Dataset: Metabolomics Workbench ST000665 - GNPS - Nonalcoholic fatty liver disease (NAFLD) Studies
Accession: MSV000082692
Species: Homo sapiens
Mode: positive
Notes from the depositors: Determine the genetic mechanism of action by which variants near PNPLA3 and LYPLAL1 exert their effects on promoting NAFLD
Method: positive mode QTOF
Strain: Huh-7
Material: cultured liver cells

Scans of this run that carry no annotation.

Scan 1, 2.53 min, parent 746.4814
173.0804, 0.018
184.0726, 0.092
323.1983, 0.025
395.2061, 0.090
397.2117, 0.055
399.2276, 0.042
404.2209, 0.056
415.2294, 0.014
464.2126, 0.060
471.2324, 0.068
487.2111, 0.191
505.2112, 0.156
527.3046, 0.016
543.2511, 0.040
543.2798, 0.065
561.2725, 0.033
563.4178, 0.115
583.3665, 0.034
599.3151, 0.297
599.3390, 0.051
605.5563, 0.051
617.3245, 0.289
625.4396, 0.104
626.4439, 0.312
626.4736, 0.136
673.4177, 0.018
685.4990, 0.018
686.4027, 0.036
686.4604, 0.750
686.4917, 0.158
687.4329, 0.055
688.4565, 0.091
701.4448, 0.092
711.4286, 0.148
728.2255, 0.056
746.4925, 1.000

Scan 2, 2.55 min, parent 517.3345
59.0655, 0.016
116.9678, 0.258
177.0265, 0.135
184.9987, 0.069
193.0284, 0.035
195.0343, 0.870
235.0783, 1.000
372.2288, 0.065
387.2917, 0.083
457.1456, 0.072
457.2527, 0.054
459.2802, 0.498

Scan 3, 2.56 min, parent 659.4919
327.2318, 0.027
377.2422, 1.000
459.2831, 0.012
599.2781, 0.014
599.3011, 0.012
642.3550, 0.010
642.3782, 0.012
659.4976, 0.168

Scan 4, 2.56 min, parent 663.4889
321.2108, 1.000
322.2130, 0.016
339.2233, 0.153
380.2463, 0.013
381.2359, 0.088
603.4665, 0.821
663.4877, 0.054

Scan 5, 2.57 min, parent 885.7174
321.2097, 0.494
339.2213, 0.094
603.4652, 1.000
825.4960, 0.028
885.7186, 0.210

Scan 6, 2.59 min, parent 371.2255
59.0629, 0.034
110.9764, 0.015
116.9675, 0.084
118.9827, 0.005
120.0813, 0.005
134.9798, 0.017
147.0505, 0.008
170.1635, 0.015
177.1352, 0.009
184.8656, 0.013
193.0566, 0.018
195.0361, 0.120
195.0674, 0.007
203.0760, 0.007
221.0842, 0.016
227.2178, 0.010
227.2365, 0.020
228.2248, 0.027
233.0858, 0.024
244.2514, 0.010
247.1284, 0.008
252.9553, 0.008
260.1084, 0.011
266.9941, 0.015
268.2613, 0.032
310.3259, 0.014
310.9851, 0.006
311.0150, 0.015
329.0125, 0.018
354.3354, 0.025
355.0655, 0.012
369.2141, 0.009
371.2265, 1.000

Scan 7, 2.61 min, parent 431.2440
116.9678, 0.033
134.9791, 0.012
195.0359, 0.125
237.0843, 0.172
371.2267, 1.000
372.2221, 0.025
372.2425, 0.011
389.2392, 0.021

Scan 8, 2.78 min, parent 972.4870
316.3243, 0.039
335.2250, 0.014
581.2415, 0.173
637.3045, 1.000
654.3325, 0.226
972.4752, 0.175

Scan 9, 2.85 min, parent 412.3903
59.0634, 0.164
83.0840, 0.038
100.1131, 0.394
109.0995, 0.011
149.0238, 0.071
150.0266, 0.014
150.0314, 0.022
151.0279, 0.052
155.0787, 0.013
217.0186, 1.000
218.0227, 0.842
232.9837, 0.191
236.0370, 0.022
239.1380, 0.037
250.9965, 0.028
270.2832, 0.033
292.0213, 0.051
293.0056, 0.168
310.9839, 0.019
311.0137, 0.021
352.0441, 0.121
352.0652, 0.013
352.2225, 0.120
353.2324, 0.053
353.2594, 0.024
362.1955, 0.031
371.1679, 0.034
395.1942, 0.063
395.2286, 0.076
395.3072, 0.035
412.3882, 0.279

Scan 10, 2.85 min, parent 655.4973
337.0283, 0.019
347.2259, 0.421
365.2371, 0.029
393.0858, 0.019
394.0906, 0.013
525.1806, 0.022
526.1855, 0.066
581.2424, 0.049
582.2471, 0.337
638.3068, 1.000
655.4950, 0.209

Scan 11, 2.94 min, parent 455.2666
195.0359, 0.013
261.1098, 0.011
320.1886, 0.015
321.2108, 1.000
335.2267, 0.092
339.2202, 0.116
353.2382, 0.013
377.2408, 0.010
395.2450, 0.198
397.2419, 0.011
455.2697, 0.561

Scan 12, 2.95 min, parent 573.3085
116.9689, 0.019
195.0356, 0.118
217.0181, 1.000
379.2842, 0.181
395.2485, 0.010
573.3113, 0.267
